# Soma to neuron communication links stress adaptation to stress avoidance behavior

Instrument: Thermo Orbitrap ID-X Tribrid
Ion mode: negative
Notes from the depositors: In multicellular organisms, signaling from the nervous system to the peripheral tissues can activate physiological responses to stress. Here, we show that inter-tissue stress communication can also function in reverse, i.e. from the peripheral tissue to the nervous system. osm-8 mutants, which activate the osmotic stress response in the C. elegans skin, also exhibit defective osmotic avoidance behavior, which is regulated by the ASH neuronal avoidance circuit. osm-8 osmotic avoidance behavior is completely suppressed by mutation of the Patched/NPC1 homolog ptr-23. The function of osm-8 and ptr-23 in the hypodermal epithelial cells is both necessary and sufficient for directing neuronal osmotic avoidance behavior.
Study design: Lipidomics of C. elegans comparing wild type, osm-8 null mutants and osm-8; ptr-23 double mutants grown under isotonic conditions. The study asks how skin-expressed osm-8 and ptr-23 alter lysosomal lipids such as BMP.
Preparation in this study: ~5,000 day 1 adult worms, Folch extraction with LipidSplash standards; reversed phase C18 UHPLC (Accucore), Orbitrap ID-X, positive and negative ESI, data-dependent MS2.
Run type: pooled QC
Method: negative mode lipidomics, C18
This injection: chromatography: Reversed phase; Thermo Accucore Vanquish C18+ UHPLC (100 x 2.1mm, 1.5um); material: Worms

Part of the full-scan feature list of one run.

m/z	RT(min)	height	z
509.2600	10.32	4.4e4	-
662.4760	10.37	3.9e5	1
712.4913	10.37	3.4e5	1
685.4803	10.37	1.1e5	-
808.5123	10.37	9.0e4	-
547.3120	10.37	7.9e4	-
367.2486	10.37	6.6e4	-
257.2120	10.37	5.2e4	-
810.4020	10.40	5.0e4	-
409.2955	10.40	4.7e4	-
425.2176	10.40	4.6e4	-
297.0470	10.42	1.9e5	-
724.4912	10.42	1.9e5	-
314.0772	10.42	1.2e5	-
791.5902	10.42	8.8e4	-
315.0752	10.42	7.6e4	-
869.5631	10.42	7.1e4	-
549.5248	10.42	4.8e4	-
669.4731	10.42	4.3e4	-
948.5929	10.45	2.9e5	1
253.1081	10.45	1.2e5	-
531.3171	10.45	8.3e4	-
866.5349	10.45	5.1e4	-
321.1917	10.45	4.8e4	-
281.1757	10.45	4.7e4	-
297.0977	10.45	4.3e4	-
787.6295	10.48	2.7e5	1
760.5122	10.48	2.6e5	1
849.6199	10.48	1.6e5	1
764.5435	10.48	9.0e4	-
355.2122	10.48	7.6e4	-
404.2002	10.48	4.8e4	-
700.3233	10.50	2.4e5	1
728.5227	10.50	9.1e4	-
267.1600	10.50	6.2e4	-
467.4465	10.53	4.1e5	1
766.5377	10.53	2.0e5	1
598.3051	10.53	1.7e5	1
742.5385	10.53	6.3e4	-
786.5278	10.55	4.1e5	1
735.4962	10.55	1.2e5	-
453.3945	10.55	5.3e4	-
831.5495	10.55	5.3e4	-
910.5775	10.58	1.9e5	-
421.3296	10.58	1.2e5	-
776.5226	10.60	2.3e5	1
499.4726	10.60	1.8e5	-
881.5998	10.60	5.3e4	-
814.5594	10.63	1.1e5	1
295.1549	10.63	5.0e4	-
281.1029	10.63	4.8e4	-
778.5383	10.65	3.0e5	1
885.5484	10.65	2.0e5	1
688.4914	10.65	1.8e5	-
795.6463	10.65	1.2e5	-
410.3635	10.68	3.1e5	1
754.5374	10.68	1.1e5	1
911.5811	10.68	1.0e5	-
878.6527	10.68	8.5e4	-
455.3009	10.68	4.8e4	-
309.2797	10.68	4.6e4	-
798.5277	10.70	9.2e4	1
782.5325	10.70	7.3e4	1
371.1343	10.70	4.4e4	-
671.5462	10.73	2.4e5	1
737.5120	10.73	1.6e5	-
743.4858	10.73	9.7e4	-
794.4945	10.73	8.1e4	-
334.1587	10.73	4.9e4	-
563.3070	10.73	4.8e4	-
513.2701	10.73	4.6e4	-
376.1690	10.73	4.3e4	-
744.5179	10.75	1.7e5	1
662.4759	10.75	1.1e5	-
503.2493	10.75	9.8e4	-
707.4887	10.75	9.7e4	1
577.3226	10.75	4.3e4	-
820.5098	10.78	9.3e4	-
820.5491	10.78	4.7e4	-
770.5330	10.81	3.5e5	1
747.5173	10.81	1.5e5	1
898.5775	10.81	1.2e5	1
664.3965	10.81	5.9e4	-
395.1918	10.81	5.8e4	-
491.2858	10.83	8.0e4	-
485.2388	10.83	5.6e4	-
792.5530	10.86	3.3e5	1
600.5205	10.86	7.2e4	-
836.5430	10.86	6.0e4	-
778.5591	10.86	4.8e4	-
474.2861	10.88	5.2e4	-
302.1689	10.88	4.4e4	-
832.5098	10.91	3.2e5	1
517.2286	10.91	4.7e4	-
577.2860	10.91	4.6e4	-
861.5486	10.93	9.3e4	-
682.2823	10.96	1.6e5	1
685.2567	10.96	8.5e4	-
948.5928	10.98	1.1e5	-
425.3995	10.98	9.2e4	-
824.5434	10.98	9.2e4	1
598.5046	10.98	7.6e4	-
744.5539	10.98	5.9e4	-
700.3233	11.03	3.1e5	1
740.5136	11.03	1.3e5	-
651.2512	11.03	7.0e4	-
778.5380	11.06	9.9e4	1
804.5522	11.06	7.5e4	-
416.0215	11.06	6.0e4	-
699.4961	11.09	3.0e5	-
864.5747	11.09	1.6e5	1
716.5229	11.09	7.4e4	-
397.2955	11.09	6.8e4	-
573.3277	11.11	5.5e4	-
960.5929	11.14	2.5e5	1
881.5655	11.14	6.4e4	-
587.3069	11.14	5.1e4	-
453.3581	11.14	4.6e4	-
664.3962	11.16	3.0e5	1
812.5434	11.16	1.5e5	1
657.4729	11.16	1.4e5	1
662.4760	11.19	2.5e5	1
513.2701	11.19	4.9e4	-
365.2673	11.19	4.7e4	-
936.5933	11.21	1.6e5	1
513.3063	11.21	4.4e4	-
446.2472	11.21	4.3e4	-
898.5776	11.24	8.9e4	-
836.5431	11.24	8.0e4	-
808.5116	11.24	5.9e4	-
405.2489	11.24	5.7e4	-
483.3322	11.24	4.5e4	-
742.5378	11.26	1.5e5	1
740.5232	11.26	5.2e4	-
295.1549	11.26	4.4e4	-
499.3271	11.26	4.3e4	-
778.5591	11.29	3.6e5	1
746.5121	11.29	2.6e5	1
775.5954	11.29	1.3e5	1
832.5098	11.29	9.8e4	-
559.3484	11.29	5.9e4	-
253.1807	11.29	4.7e4	-
478.2371	11.29	4.3e4	-
683.4887	11.31	9.3e4	-
700.4912	11.31	6.9e4	-
796.5483	11.31	6.0e4	-
323.1498	11.31	4.4e4	-
1472.0694	11.34	9.8e4	1
270.2518	11.34	4.4e4	-
563.4678	11.36	1.6e5	1
353.3057	11.42	5.1e4	-
792.5539	11.44	3.0e5	1
924.5932	11.44	2.4e5	1
770.5333	11.44	1.3e5	1
587.4889	11.44	1.2e5	-
757.5015	11.44	9.3e4	1
520.2840	11.44	4.7e4	-
334.1587	11.44	4.7e4	-
491.2493	11.47	1.3e5	-
886.5782	11.47	7.0e4	-
845.5650	11.47	5.7e4	-
477.3064	11.47	4.4e4	-
353.3421	11.49	2.5e5	1
507.2444	11.49	4.9e4	-
289.9925	11.49	4.8e4	-
404.2002	11.49	4.7e4	-
758.5331	11.52	1.8e5	1
808.5485	11.52	1.6e5	1
258.1062	11.52	5.5e4	-
479.2494	11.52	4.3e4	-
790.5383	11.54	1.1e5	1
824.5438	11.54	9.3e4	-
808.5113	11.54	8.3e4	-
295.1549	11.54	5.1e4	-
796.5100	11.54	5.1e4	-
373.2591	11.54	4.5e4	-
761.5328	11.57	1.1e5	-
802.5593	11.57	9.4e4	-
819.5503	11.57	6.1e4	-
469.3167	11.57	5.0e4	-
497.3842	11.57	4.3e4	-
898.5778	11.59	2.7e5	1
393.2125	11.59	4.5e4	-
816.5244	11.59	4.3e4	-
655.5514	11.62	3.6e5	1
881.6093	11.62	1.3e5	1
1484.0699	11.62	7.1e4	-
676.4913	11.62	5.1e4	-
436.3792	11.64	4.5e4	-
555.3838	11.67	3.3e5	1
773.5326	11.67	1.1e5	-
780.5535	11.67	1.1e5	1
912.5935	11.67	7.6e4	-
788.5892	11.69	8.7e4	-
748.5281	11.69	8.2e4	-
397.2590	11.69	5.3e4	-
787.5874	11.69	4.6e4	-
455.3738	11.69	4.3e4	-
660.5416	11.72	2.9e5	1
645.4731	11.72	1.5e5	1
633.5226	11.72	1.2e5	-
669.5306	11.72	1.2e5	-
936.5936	11.72	8.6e4	-
256.1997	11.72	7.8e4	-
846.5252	11.72	7.8e4	-
835.5114	11.72	7.4e4	-
261.1705	11.72	4.5e4	-
688.4912	11.75	3.6e5	1
643.5514	11.75	2.7e5	1
719.5819	11.75	1.2e5	1
315.2175	11.75	7.0e4	-
739.5709	11.75	6.8e4	-
687.4963	11.75	5.7e4	-
274.1012	11.75	5.5e4	-
389.2540	11.75	4.9e4	-
858.5257	11.75	4.8e4	-
345.1187	11.75	4.5e4	-
614.5360	11.77	1.4e5	-
674.5201	11.77	1.1e5	-
640.5517	11.77	7.2e4	-
314.0097	11.77	6.0e4	-
311.1135	11.77	5.5e4	-
782.5333	11.77	5.1e4	-
489.3064	11.77	4.7e4	-
349.1864	11.77	4.7e4	-
474.2422	11.77	4.7e4	-
657.5308	11.80	2.6e5	1
298.2466	11.80	1.2e5	-
447.1868	11.80	6.8e4	-
331.2125	11.80	6.0e4	-
483.3687	11.80	5.9e4	-
257.2120	11.80	5.1e4	-
654.5311	11.80	4.7e4	-
713.5116	11.82	2.2e5	-
1424.1514	11.82	9.1e4	-
733.5620	11.82	8.2e4	-
797.6033	11.85	1.3e5	1
730.5383	11.85	1.2e5	-
257.2395	11.85	6.4e4	-
529.4470	11.87	2.7e5	1
525.3794	11.87	4.8e4	-
483.3323	11.87	4.5e4	-
800.5437	11.90	3.5e5	1
893.6215	11.90	2.1e5	-
388.2053	11.90	5.5e4	-
453.3945	11.90	4.7e4	-
948.5936	11.90	4.6e4	-
709.5044	11.92	6.5e4	-
353.3057	11.92	5.1e4	-
761.5327	11.95	1.5e5	1
435.3453	11.95	5.0e4	-
671.4888	11.97	3.2e5	1
402.2210	12.00	4.3e4	-
808.5484	12.02	1.7e5	1
950.6085	12.02	1.2e5	1
424.3792	12.02	9.1e4	-
796.5100	12.02	7.9e4	-
445.2802	12.02	5.8e4	-
1487.0864	12.02	5.1e4	-
479.2494	12.02	4.4e4	-
376.1690	12.05	4.6e4	-
545.3328	12.05	4.5e4	-
778.5386	12.08	8.7e4	-
369.1914	12.08	8.3e4	-
962.6086	12.08	8.0e4	-
603.4483	12.10	8.7e4	-
1482.0532	12.10	7.1e4	1
740.5665	12.10	6.5e4	-
822.5260	12.13	1.7e5	1
698.5076	12.13	1.0e5	-
522.4887	12.13	6.4e4	-
323.1498	12.13	4.8e4	-
585.4850	12.15	7.4e4	-
764.5226	12.18	2.5e5	1
784.5107	12.18	6.6e4	-
499.3272	12.18	5.4e4	-
838.5952	12.18	4.3e4	-
365.2672	12.20	6.1e4	-
854.5903	12.23	2.5e5	1
772.5489	12.23	5.2e4	-
491.2130	12.23	4.6e4	-
886.5777	12.25	8.4e4	-
820.5496	12.25	5.2e4	-
700.3729	12.28	1.1e5	1
754.5289	12.28	1.1e5	-
796.5103	12.28	8.1e4	-
290.1325	12.28	5.1e4	-
415.1606	12.28	4.9e4	-
892.6059	12.30	1.8e5	1
792.5536	12.30	9.1e4	1
748.5281	12.30	8.3e4	-
1474.0848	12.30	5.8e4	1
751.5280	12.30	5.5e4	-
1486.0850	12.33	1.5e5	1
383.2071	12.33	6.7e4	-
779.5419	12.33	4.7e4	-
784.5487	12.36	3.3e5	1
758.5332	12.38	2.2e5	1
788.5440	12.38	2.0e5	1
816.5753	12.38	1.9e5	1
761.5325	12.41	8.9e4	1
833.5652	12.41	7.4e4	-
806.5460	12.41	4.7e4	-
912.5933	12.43	3.1e5	1
787.5483	12.43	1.7e5	-
657.5308	12.43	7.4e4	-
850.5585	12.43	6.9e4	-
815.6199	12.43	6.6e4	-
443.4101	12.46	9.7e4	-
491.2129	12.46	4.4e4	-
794.5692	12.48	2.3e5	1
767.6031	12.48	2.2e5	1
894.6213	12.48	2.1e5	1
676.4914	12.48	1.1e5	-
261.1705	12.48	4.5e4	-
313.0783	12.51	4.1e5	-
297.0470	12.51	1.3e5	-
760.5274	12.51	1.1e5	-
834.5256	12.51	6.9e4	-
391.2333	12.51	5.7e4	-
258.1062	12.51	5.1e4	-
315.0754	12.51	4.5e4	-
723.5199	12.53	2.5e5	1
869.6091	12.53	1.4e5	-
806.5690	12.53	1.3e5	1
314.0771	12.53	6.7e4	-
404.2003	12.53	4.9e4	-
383.3163	12.53	4.5e4	-
573.3278	12.53	4.5e4	-
842.5900	12.56	2.6e5	1
826.5592	12.56	1.0e5	1
474.2861	12.56	6.2e4	-
465.2338	12.56	5.9e4	-
443.3010	12.56	5.6e4	-
700.4790	12.56	4.7e4	-
520.2843	12.56	4.3e4	-
443.2471	12.58	3.7e5	1
808.5488	12.58	3.0e5	1
863.5641	12.58	1.4e5	1
756.5531	12.58	1.3e5	1
477.2701	12.58	1.2e5	-
417.2489	12.58	1.1e5	-
792.5751	12.58	9.5e4	1
701.5121	12.58	6.8e4	-
575.3434	12.58	6.5e4	-
846.5250	12.61	4.0e5	1
415.2333	12.61	1.9e5	-
820.6159	12.61	1.7e5	1
764.4766	12.61	1.0e5	-
917.6020	12.61	9.3e4	-
519.3172	12.61	6.0e4	-
561.3277	12.61	5.0e4	-
427.3425	12.61	4.8e4	-
513.2701	12.61	4.8e4	-
864.6106	12.63	1.2e5	1
798.5639	12.63	1.1e5	1
573.2913	12.63	6.7e4	-
591.3020	12.63	5.8e4	-
334.1587	12.63	5.2e4	-
543.2808	12.63	4.7e4	-
819.5942	12.69	2.6e5	-
713.5121	12.69	5.6e4	-
563.2706	12.69	5.0e4	-
551.2706	12.69	4.5e4	-
720.3544	12.71	3.7e5	1
962.6087	12.71	1.7e5	1
822.5260	12.71	6.5e4	-
365.2671	12.71	6.2e4	-
446.2473	12.71	4.6e4	-
685.5619	12.74	8.5e4	-
724.5227	12.74	4.4e4	-
786.5646	12.76	1.3e5	1
848.5413	12.76	1.1e5	1
784.5100	12.76	5.5e4	-
543.4626	12.81	2.6e5	1
860.5410	12.81	5.1e4	-
894.6215	12.84	2.2e5	1
788.5435	12.86	3.5e5	1
722.5124	12.86	1.3e5	-
473.3996	12.86	4.9e4	-
810.5259	12.89	2.5e5	1
685.5042	12.89	1.1e5	1
1459.0568	12.89	9.0e4	-
892.5282	12.89	4.9e4	-
362.1898	12.89	4.7e4	-
663.5332	12.91	2.3e5	-
769.5803	12.91	1.6e5	-
773.6137	12.91	1.3e5	-
1357.0872	12.91	1.1e5	1
645.2950	12.91	9.0e4	1
627.5561	12.91	8.6e4	-
749.5926	12.91	7.6e4	-
772.5089	12.91	7.1e4	-
741.5490	12.91	6.0e4	-
395.1919	12.91	5.5e4	-
517.2287	12.91	4.9e4	-
349.1864	12.91	4.7e4	-
760.5499	12.94	9.0e4	-
787.5387	12.94	7.7e4	-
589.3228	12.94	5.1e4	-
